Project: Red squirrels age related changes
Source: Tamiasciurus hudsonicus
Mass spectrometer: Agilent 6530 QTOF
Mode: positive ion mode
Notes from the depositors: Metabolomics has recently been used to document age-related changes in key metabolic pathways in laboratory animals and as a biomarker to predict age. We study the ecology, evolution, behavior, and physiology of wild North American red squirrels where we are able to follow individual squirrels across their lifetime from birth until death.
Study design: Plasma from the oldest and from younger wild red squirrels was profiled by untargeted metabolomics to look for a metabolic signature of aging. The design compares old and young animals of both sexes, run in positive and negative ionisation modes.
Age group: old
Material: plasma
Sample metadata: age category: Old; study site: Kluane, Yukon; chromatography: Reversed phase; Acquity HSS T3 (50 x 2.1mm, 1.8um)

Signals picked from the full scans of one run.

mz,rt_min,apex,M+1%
858.520,22.60,4.5e3,55
486.303,22.60,4.4e3,-
693.445,22.60,3.6e3,-
552.330,22.61,1.0e4,51
805.023,22.61,9.7e3,87
808.032,22.61,9.4e3,89
429.334,22.61,5.1e3,-
614.347,22.61,4.8e3,-
553.831,22.61,4.0e3,-
551.340,22.61,3.8e3,-
563.346,22.61,3.1e3,-
522.824,22.61,3.0e3,-
291.151,22.61,2.9e3,-
558.354,22.62,1.8e4,34
504.313,22.62,1.4e4,-
311.160,22.62,1.1e4,-
408.775,22.62,1.0e4,61
715.408,22.62,9.9e3,-
494.356,22.62,8.7e3,-
297.278,22.62,7.4e3,22
399.309,22.62,7.1e3,-
604.316,22.62,5.8e3,-
516.342,22.62,5.6e3,-
702.435,22.62,4.7e3,53
657.403,22.62,4.0e3,-
505.326,22.62,3.9e3,-
854.547,22.62,3.8e3,-
834.522,22.62,3.5e3,-
337.271,22.63,1.9e4,24
293.180,22.63,1.6e4,22
335.255,22.63,1.5e4,24
672.422,22.63,1.1e4,54
443.333,22.63,8.3e3,31
487.358,22.63,7.9e3,-
716.424,22.63,6.6e3,38
678.438,22.63,6.4e3,50
334.208,22.63,5.8e3,-
255.231,22.63,5.7e3,-
336.175,22.63,4.9e3,-
313.151,22.63,3.9e3,-
672.567,22.63,3.5e3,-
350.176,22.63,3.2e3,-
816.530,22.63,3.2e3,-
273.667,22.64,1.0e4,-
168.983,22.64,8.3e3,-
575.410,22.64,6.7e3,-
619.434,22.64,5.7e3,-
455.318,22.64,5.6e3,-
685.423,22.64,5.0e3,-
535.353,22.64,4.9e3,-
686.422,22.64,4.1e3,-
142.990,22.64,3.2e3,-
391.284,22.64,3.2e3,-
535.848,22.64,3.0e3,-
875.710,22.65,1.2e4,64
140.995,22.65,7.7e3,-
439.318,22.65,7.2e3,-
466.329,22.65,6.6e3,-
662.428,22.65,6.2e3,-
879.737,22.65,6.2e3,60
598.376,22.65,6.1e3,49
663.450,22.65,6.1e3,-
671.573,22.65,5.6e3,-
684.421,22.65,5.0e3,-
701.540,22.65,4.7e3,-
313.273,22.65,4.4e3,-
901.722,22.65,3.5e3,77
116.986,22.65,3.2e3,-
538.375,22.65,3.0e3,-
720.443,22.65,3.0e3,-
497.361,22.66,1.4e4,-
321.240,22.66,1.2e4,-
269.227,22.66,1.2e4,-
419.315,22.66,1.2e4,39
282.278,22.66,1.1e4,-
638.404,22.66,1.1e4,48
116.054,22.66,9.0e3,-
309.244,22.66,8.0e3,-
436.341,22.66,6.6e3,-
817.336,22.66,6.6e3,48
718.433,22.66,6.2e3,42
694.421,22.66,5.3e3,54
730.455,22.66,5.2e3,64
596.372,22.66,5.2e3,38
817.506,22.66,3.9e3,67
382.210,22.66,3.1e3,-
682.410,22.66,3.0e3,-
964.659,22.66,1.8e4,64
379.281,22.66,1.1e4,-
441.206,22.66,1.0e4,-
815.337,22.66,8.4e3,-
257.226,22.66,8.1e3,-
574.387,22.66,6.9e3,-
490.815,22.66,4.1e3,-
619.868,22.66,3.6e3,-
864.539,22.66,3.6e3,68
882.529,22.66,3.5e3,66
432.774,22.67,1.4e4,44
608.370,22.67,4.3e3,-
544.845,22.67,3.8e3,-
